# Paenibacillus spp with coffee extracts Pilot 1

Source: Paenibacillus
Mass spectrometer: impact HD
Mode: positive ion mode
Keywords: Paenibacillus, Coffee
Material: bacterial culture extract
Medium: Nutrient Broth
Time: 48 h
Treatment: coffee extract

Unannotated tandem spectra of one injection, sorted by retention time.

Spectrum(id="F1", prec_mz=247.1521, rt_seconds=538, peaks=[(83.0274,54),(124.0607,999),(125.0646,108),(148.0632,234),(165.0920,107),(166.9904,56)])

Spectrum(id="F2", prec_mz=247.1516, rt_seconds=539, peaks=[(107.0324,92),(124.0607,999),(148.0630,186),(165.0918,128),(189.0998,45)])

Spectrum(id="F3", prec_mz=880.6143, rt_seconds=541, peaks=[(217.0490,44),(217.0882,55),(254.9686,41),(496.3295,49),(796.8052,51),(826.3209,46),(840.0847,216),(840.3380,309),(840.5851,300),(840.8415,257),(841.0823,123),(841.3389,56),(860.9346,106),(861.2671,131),(861.6006,169),(862.5965,57),(866.3458,44),(876.8546,65),(877.1128,67),(877.3795,62),(877.6023,58),(880.6138,999)])

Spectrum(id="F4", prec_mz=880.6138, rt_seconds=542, peaks=[(217.0855,67),(240.9514,58),(685.4426,55),(686.4459,56),(825.8201,75),(826.0717,73),(840.0826,101),(840.3342,301),(840.5836,270),(840.8359,265),(841.0836,147),(841.3362,94),(860.9311,58),(861.2652,152),(861.5980,91),(861.9424,62),(865.8433,96),(866.0977,56),(866.3533,58),(877.1083,92),(877.3608,80),(880.6127,999)])

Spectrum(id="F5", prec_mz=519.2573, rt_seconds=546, peaks=[(104.9640,30),(123.0917,103),(134.9762,19),(172.9579,33),(176.0421,23),(184.8666,16),(186.9712,16),(378.3318,16),(437.2297,27),(444.3764,64),(445.3791,20),(517.3657,26),(517.4689,85),(519.2579,999)])

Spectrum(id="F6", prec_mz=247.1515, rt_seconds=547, peaks=[(65.9987,49),(124.0607,999),(125.0622,113),(148.0625,272),(165.0905,55),(166.9858,61),(176.9920,79)])

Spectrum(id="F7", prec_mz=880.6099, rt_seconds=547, peaks=[(254.9678,45),(496.3241,53),(685.4333,37),(825.5714,39),(826.0681,74),(840.0833,87),(840.3352,279),(840.5786,169),(840.8334,135),(841.0801,79),(841.3251,75),(860.9210,46),(861.2634,102),(861.5891,57),(862.3543,40),(862.6010,40),(863.8325,46),(865.5960,42),(866.3494,47),(877.1004,101),(877.3525,78),(880.6094,999)])

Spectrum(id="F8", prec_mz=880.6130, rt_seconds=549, peaks=[(214.9538,50),(240.9487,103),(467.8029,60),(825.5621,62),(825.8258,85),(826.3142,65),(840.0867,174),(840.3336,267),(840.5847,332),(840.8383,206),(841.0775,124),(841.3318,122),(841.5859,77),(860.9301,57),(861.2567,102),(866.0997,54),(876.8431,63),(877.1087,157),(877.3621,49),(877.6050,59),(878.0929,57),(880.6118,999)])

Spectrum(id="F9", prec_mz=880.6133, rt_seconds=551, peaks=[(217.0848,61),(240.9529,71),(554.3718,60),(612.4070,57),(685.4263,54),(826.8337,51),(840.0849,62),(840.3350,197),(840.5849,145),(840.8303,150),(841.0946,124),(841.3212,53),(860.9368,78),(861.2659,197),(861.5887,114),(861.9282,53),(862.3546,52),(866.1129,65),(876.8623,108),(877.1033,61),(877.3628,52),(880.6147,999)])

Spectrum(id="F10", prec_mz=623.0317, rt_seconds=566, peaks=[(125.9664,61),(287.9354,61),(289.9299,92),(290.9175,63),(291.9280,68),(329.9478,53),(331.9433,147),(333.9404,61),(351.9504,111),(373.9556,56),(393.9630,263),(395.9574,63),(413.9702,186),(415.9675,147),(455.9836,202),(457.9797,97),(475.9888,274),(477.9862,433),(540.0037,999),(541.0079,87),(558.0138,382),(623.0314,776)])

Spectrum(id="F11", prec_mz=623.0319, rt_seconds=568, peaks=[(125.9650,43),(269.9231,46),(287.9359,53),(289.9334,69),(291.9259,46),(329.9469,55),(331.9441,122),(351.9505,93),(353.9479,43),(373.9551,47),(393.9632,224),(395.9587,55),(413.9727,170),(415.9661,158),(455.9824,219),(457.9789,66),(475.9897,230),(477.9841,352),(540.0031,999),(541.0059,81),(558.0137,332),(623.0313,690)])

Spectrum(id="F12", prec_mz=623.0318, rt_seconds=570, peaks=[(125.9666,45),(269.9228,58),(289.9301,86),(290.9153,53),(291.9260,52),(331.9433,119),(351.9511,95),(353.9472,43),(373.9575,49),(393.9638,236),(395.9592,52),(413.9703,144),(415.9660,145),(455.9821,203),(457.9789,73),(475.9893,245),(477.9856,380),(478.9857,44),(540.0041,999),(541.0078,101),(558.0151,352),(623.0317,735)])

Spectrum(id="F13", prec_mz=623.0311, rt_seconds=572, peaks=[(125.9658,47),(269.9240,44),(287.9375,43),(289.9299,80),(290.9160,43),(291.9257,40),(329.9497,42),(331.9445,134),(351.9518,82),(353.9474,56),(373.9559,47),(393.9635,219),(413.9706,159),(415.9656,138),(455.9829,212),(457.9767,63),(475.9886,212),(477.9857,388),(540.0038,999),(541.0046,85),(558.0151,323),(623.0312,767)])

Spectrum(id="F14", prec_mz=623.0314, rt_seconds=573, peaks=[(125.9656,44),(287.9343,46),(289.9309,75),(290.9144,42),(331.9436,125),(333.9402,42),(351.9505,85),(353.9459,45),(373.9554,49),(393.9632,253),(413.9709,157),(415.9659,139),(455.9830,198),(457.9777,68),(475.9898,238),(477.9846,405),(478.9820,48),(540.0034,999),(541.0067,89),(558.0147,319),(559.0165,38),(623.0310,742)])

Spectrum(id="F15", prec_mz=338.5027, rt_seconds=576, peaks=[(70.0317,166),(84.0491,194),(98.9458,194),(110.0437,999),(116.9589,113),(120.0533,127),(129.0761,273),(130.0609,145),(139.0987,108),(147.0893,217),(155.0703,78),(217.1165,159),(226.1377,108),(231.1103,85),(244.1510,344),(245.1132,81),(245.1547,88),(252.9579,76),(256.9496,290),(274.9619,311),(292.9733,532),(313.0991,84)])

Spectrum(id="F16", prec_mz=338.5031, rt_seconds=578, peaks=[(70.0326,187),(84.0501,230),(98.9464,232),(110.0439,999),(116.9598,92),(120.0559,126),(129.0770,311),(130.0607,155),(147.0889,164),(155.0690,88),(176.9161,98),(203.0984,96),(217.1192,137),(226.1102,75),(226.1385,75),(244.1506,361),(256.9498,240),(266.1488,80),(274.9611,264),(292.9743,538),(313.1758,72),(331.1062,92)])

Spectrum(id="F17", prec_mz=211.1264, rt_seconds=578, peaks=[(70.0315,330),(83.0287,135),(90.8735,98),(93.0142,273),(95.0298,162),(98.0300,386),(98.9442,131),(110.0437,999),(114.0646,154),(127.9318,108),(131.9503,129),(138.1035,502),(145.9438,112),(148.9509,73),(149.9182,76),(150.9469,156),(153.0403,101),(154.0517,322),(155.9509,73),(156.0565,91),(183.1294,125),(211.1255,303)])

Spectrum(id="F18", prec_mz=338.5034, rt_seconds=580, peaks=[(70.0322,293),(84.0497,202),(98.9459,317),(110.0437,999),(116.9593,117),(120.0530,71),(129.0763,388),(130.0610,169),(139.0997,94),(147.0897,236),(155.0684,74),(217.1164,110),(226.1110,126),(240.1133,108),(244.1501,317),(256.9514,230),(266.1463,115),(274.9608,338),(292.9737,597),(296.1478,78),(313.1762,85),(331.1071,69)])

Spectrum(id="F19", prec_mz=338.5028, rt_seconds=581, peaks=[(70.0323,174),(84.0501,309),(98.9468,225),(102.0260,82),(110.0437,999),(116.0449,62),(116.9588,62),(120.0544,189),(129.0771,270),(130.0614,241),(147.0894,271),(155.0692,104),(176.9133,63),(217.1150,102),(226.1366,69),(244.1506,372),(248.1352,84),(256.9492,186),(266.1483,140),(274.9621,239),(292.9736,371),(331.1065,106)])

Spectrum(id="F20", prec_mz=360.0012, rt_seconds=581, peaks=[(70.0317,98),(84.0138,52),(84.0494,101),(98.9459,219),(110.0441,196),(116.0436,66),(116.9620,118),(120.0535,51),(129.0757,172),(134.9728,48),(156.0547,54),(202.0238,47),(216.9339,79),(234.9468,89),(235.1021,59),(252.9554,118),(256.9493,389),(274.9621,432),(292.9736,999),(293.9756,52),(316.9478,57),(317.0515,55)])

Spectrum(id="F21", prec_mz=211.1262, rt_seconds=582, peaks=[(70.0318,243),(82.0219,70),(83.0299,176),(86.0654,92),(90.8730,60),(93.0158,190),(95.0310,70),(98.0303,270),(110.0432,999),(112.0606,72),(114.0632,116),(125.0823,60),(132.9357,81),(138.1033,197),(140.1173,51),(146.9495,44),(150.9453,99),(154.0512,267),(156.0536,137),(162.0797,97),(183.1278,84),(211.1265,232)])

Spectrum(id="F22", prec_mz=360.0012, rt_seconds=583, peaks=[(84.0490,89),(86.0665,85),(98.9468,157),(110.0444,377),(116.9589,122),(120.0547,82),(129.0771,122),(134.9676,92),(167.0708,74),(211.1006,72),(216.9311,100),(220.9287,73),(228.1258,72),(231.1095,78),(250.9580,95),(252.9591,79),(256.9499,432),(274.9618,675),(292.9739,999),(317.0483,153),(319.0415,86),(319.1142,71)])

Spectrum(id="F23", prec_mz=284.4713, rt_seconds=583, peaks=[(70.0324,134),(83.0298,46),(84.0496,97),(93.0133,61),(98.9467,79),(110.0435,999),(111.0467,58),(112.0597,70),(115.0595,56),(138.0419,66),(156.0542,380),(162.0802,95),(166.0396,91),(169.0741,52),(185.0838,77),(207.1051,104),(211.1007,361),(212.1036,58),(217.0932,57),(228.1296,120),(235.1023,233),(253.1134,53)])

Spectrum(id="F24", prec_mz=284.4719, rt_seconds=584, peaks=[(70.0317,145),(84.0496,62),(98.9471,103),(110.0437,999),(111.0453,78),(112.0602,60),(138.0428,56),(152.0471,56),(156.0541,487),(162.0810,121),(166.0393,67),(169.0793,65),(185.0837,100),(194.0721,54),(207.1066,113),(211.1016,468),(212.1030,60),(217.0922,73),(228.1295,165),(231.1082,78),(235.1039,285),(253.1159,60)])

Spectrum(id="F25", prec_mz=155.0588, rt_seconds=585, peaks=[(70.0320,312),(70.9110,51),(70.9239,172),(72.9041,999),(74.9040,61),(82.0335,120),(83.9007,56),(88.9365,52),(90.9173,191),(93.0146,54),(98.9452,106),(100.9148,81),(108.9295,130),(109.0470,73),(113.9359,73),(130.9365,84),(132.9346,359),(142.9295,67),(148.9520,56),(149.9491,69),(150.9457,174),(155.0598,209)])

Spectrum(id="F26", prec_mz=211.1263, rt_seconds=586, peaks=[(70.0317,236),(72.0110,58),(83.0288,184),(93.0156,348),(95.0312,80),(98.0299,156),(98.9504,48),(110.0438,999),(111.0465,72),(112.0615,50),(114.0649,104),(130.9367,55),(132.9325,78),(138.1040,260),(152.0483,54),(154.0513,379),(155.1308,87),(156.0536,110),(162.0806,72),(166.1004,55),(183.1286,97),(211.1255,224)])

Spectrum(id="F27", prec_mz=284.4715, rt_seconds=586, peaks=[(70.0321,156),(83.0282,59),(84.0516,55),(93.0146,69),(95.0316,54),(110.0437,999),(111.0482,67),(112.0589,55),(115.0605,69),(129.0775,57),(138.0427,69),(152.0451,55),(156.0546,450),(162.0800,59),(166.0394,94),(169.0765,97),(207.1058,100),(211.1007,502),(228.1288,149),(235.1024,356),(236.1038,73),(253.1127,82)])

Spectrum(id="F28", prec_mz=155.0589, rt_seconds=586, peaks=[(70.0317,245),(70.9251,88),(72.9040,999),(82.0343,103),(85.0093,119),(88.9376,60),(90.9168,347),(98.0314,109),(98.9456,109),(99.0605,48),(108.9299,65),(114.9221,66),(127.0609,138),(131.9352,55),(132.9328,308),(142.9298,144),(150.9442,313),(155.0592,199)])

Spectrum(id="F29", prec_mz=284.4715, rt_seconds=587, peaks=[(70.0318,175),(83.0284,60),(95.0293,52),(110.0441,999),(111.0469,49),(112.0600,73),(115.0591,57),(141.0798,46),(152.0470,59),(156.0540,439),(157.0580,53),(162.0806,103),(166.0404,58),(169.0757,92),(185.0845,90),(207.1050,100),(211.1009,494),(212.1035,42),(228.1298,109),(231.1088,43),(235.1028,228),(253.1158,59)])

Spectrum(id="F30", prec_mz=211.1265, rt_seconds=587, peaks=[(70.0317,359),(81.0133,50),(83.0291,172),(86.0658,63),(90.8716,61),(93.0151,148),(95.0303,149),(98.0313,183),(110.0436,999),(111.0466,47),(113.0429,42),(114.0655,114),(115.0596,39),(138.1031,244),(145.0514,38),(150.9125,46),(153.0415,59),(154.0516,355),(156.0544,143),(162.0805,97),(183.1284,103),(211.1253,145)])

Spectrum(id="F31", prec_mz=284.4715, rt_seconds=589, peaks=[(70.0312,167),(83.0296,50),(93.0148,87),(95.0297,39),(110.0435,999),(111.0464,78),(112.0608,61),(115.0584,68),(138.0411,66),(152.0479,82),(156.0545,381),(162.0804,85),(169.0760,96),(185.0834,89),(191.1100,42),(207.1056,94),(211.1016,385),(217.0902,112),(228.1293,131),(231.1093,41),(235.1031,270),(253.1151,67)])

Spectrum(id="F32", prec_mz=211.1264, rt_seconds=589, peaks=[(70.0318,222),(72.0105,36),(81.0125,45),(82.0225,50),(83.0296,150),(86.0653,99),(93.0143,156),(95.0312,91),(98.0304,187),(110.0438,999),(111.0446,81),(114.0638,101),(120.0279,47),(125.0458,39),(132.9328,43),(138.0397,44),(138.1034,211),(154.0509,216),(156.0537,90),(162.0816,89),(183.1279,87),(211.1262,148)])

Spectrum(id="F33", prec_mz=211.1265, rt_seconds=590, peaks=[(70.0317,409),(81.0127,43),(83.0292,209),(86.0646,53),(93.0150,174),(95.0298,40),(98.0317,306),(110.0438,999),(114.0633,126),(125.0452,42),(125.0840,56),(127.0606,39),(137.0488,45),(138.1033,286),(152.0463,46),(154.0508,368),(155.1318,46),(156.0542,182),(162.0819,100),(183.1305,128),(189.0943,44),(211.1252,229)])

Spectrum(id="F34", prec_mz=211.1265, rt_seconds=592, peaks=[(70.0317,460),(72.0115,51),(81.0125,65),(83.0289,230),(86.0651,138),(93.0150,177),(98.0316,261),(109.0365,48),(110.0436,999),(111.9995,45),(114.0646,97),(125.0461,66),(132.9332,67),(138.1042,245),(152.0506,62),(153.0431,78),(154.0505,399),(156.0524,72),(162.0805,108),(183.1295,165),(185.0844,54),(211.1268,249)])

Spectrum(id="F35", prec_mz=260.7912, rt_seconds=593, peaks=[(70.0313,104),(95.0312,65),(98.9462,999),(110.0438,626),(111.0508,91),(112.0595,55),(116.9593,310),(129.0756,64),(130.9765,63),(134.9720,244),(152.9842,74),(156.0538,232),(157.9900,54),(158.9750,58),(162.0816,105),(176.9890,84),(194.9962,73),(195.0694,70),(207.1063,53),(217.0926,54),(235.1033,162),(253.1118,59)])

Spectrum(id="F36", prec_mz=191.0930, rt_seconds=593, peaks=[(70.0313,47),(83.0287,45),(84.0488,58),(95.0294,36),(98.9468,239),(100.9597,39),(108.0210,39),(110.0446,476),(112.9630,59),(123.0171,99),(130.9747,161),(132.9321,64),(134.9721,61),(138.0419,999),(148.9444,35),(148.9865,39),(150.9472,46),(156.0541,43),(167.0023,61),(181.1124,62)])

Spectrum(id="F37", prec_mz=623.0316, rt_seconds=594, peaks=[(269.9231,59),(287.9353,50),(289.9316,89),(290.9148,48),(311.9367,46),(329.9486,58),(331.9445,141),(333.9412,44),(351.9507,107),(353.9478,52),(373.9560,45),(393.9638,253),(413.9708,165),(415.9663,150),(455.9829,206),(457.9788,61),(475.9896,248),(477.9852,378),(540.0037,999),(541.0066,95),(558.0147,316),(623.0310,666)])

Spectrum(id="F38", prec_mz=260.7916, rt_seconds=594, peaks=[(70.0317,85),(95.0311,49),(98.9460,999),(99.9505,40),(110.0437,508),(111.0454,58),(112.0578,60),(116.9596,325),(134.9716,134),(139.0753,41),(140.0578,43),(148.9873,40),(152.9830,105),(156.0548,246),(158.9779,52),(162.0795,144),(176.9872,99),(194.9986,82),(195.0673,70),(207.1051,106),(217.0953,49),(235.1052,142)])

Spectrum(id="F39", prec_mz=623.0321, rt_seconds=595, peaks=[(125.9658,46),(269.9240,43),(287.9355,50),(289.9309,83),(290.9159,49),(329.9486,41),(331.9442,133),(333.9413,44),(351.9511,94),(353.9451,49),(373.9563,46),(393.9635,256),(413.9707,156),(415.9658,134),(455.9826,206),(457.9789,69),(475.9897,247),(477.9849,384),(540.0043,999),(541.0080,79),(558.0148,353),(623.0319,715)])

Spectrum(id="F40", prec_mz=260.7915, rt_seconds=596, peaks=[(70.0312,83),(83.0294,47),(98.9461,999),(110.0434,770),(111.0490,82),(112.0583,118),(116.9594,315),(120.0527,55),(130.9780,78),(134.9721,196),(152.9835,55),(156.0558,304),(158.9748,87),(162.0808,248),(166.0389,55),(176.9878,73),(191.1100,45),(195.0007,61),(207.1052,140),(217.0872,45),(235.1033,206),(249.1308,61)])

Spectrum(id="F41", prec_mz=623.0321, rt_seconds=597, peaks=[(125.9662,48),(269.9240,49),(287.9359,51),(289.9313,77),(290.9157,48),(329.9474,51),(331.9446,148),(333.9420,49),(351.9517,86),(353.9458,48),(373.9561,49),(393.9636,259),(413.9714,173),(415.9667,137),(455.9826,198),(457.9780,64),(475.9900,227),(477.9860,386),(540.0038,999),(541.0060,92),(558.0156,332),(623.0317,740)])

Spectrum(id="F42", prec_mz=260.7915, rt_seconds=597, peaks=[(70.0319,69),(83.0294,70),(95.0316,57),(98.9462,999),(104.9635,52),(110.0435,444),(111.0498,53),(116.9589,415),(134.9720,188),(136.0517,53),(138.0415,53),(148.9896,81),(152.9812,60),(156.0535,175),(158.9751,72),(162.0809,83),(176.9866,190),(194.9977,92),(195.0671,63),(207.1052,89),(235.1040,217),(253.1157,65)])

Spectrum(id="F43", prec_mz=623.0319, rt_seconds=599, peaks=[(269.9232,44),(287.9361,50),(289.9315,80),(290.9152,49),(291.9274,44),(329.9490,43),(331.9445,135),(351.9502,99),(353.9475,55),(373.9568,53),(393.9641,266),(395.9600,48),(413.9713,133),(415.9660,141),(455.9830,225),(457.9780,56),(475.9895,255),(477.9850,385),(540.0042,999),(541.0068,91),(558.0148,331),(623.0320,732)])

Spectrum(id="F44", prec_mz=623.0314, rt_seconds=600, peaks=[(125.9659,49),(269.9240,51),(287.9356,50),(289.9310,91),(290.9161,60),(291.9279,51),(329.9471,53),(331.9431,141),(333.9390,49),(351.9510,87),(353.9457,48),(393.9633,261),(413.9707,160),(415.9657,145),(455.9825,208),(457.9796,68),(475.9893,251),(477.9851,389),(540.0035,999),(541.0046,89),(558.0142,308),(623.0312,721)])
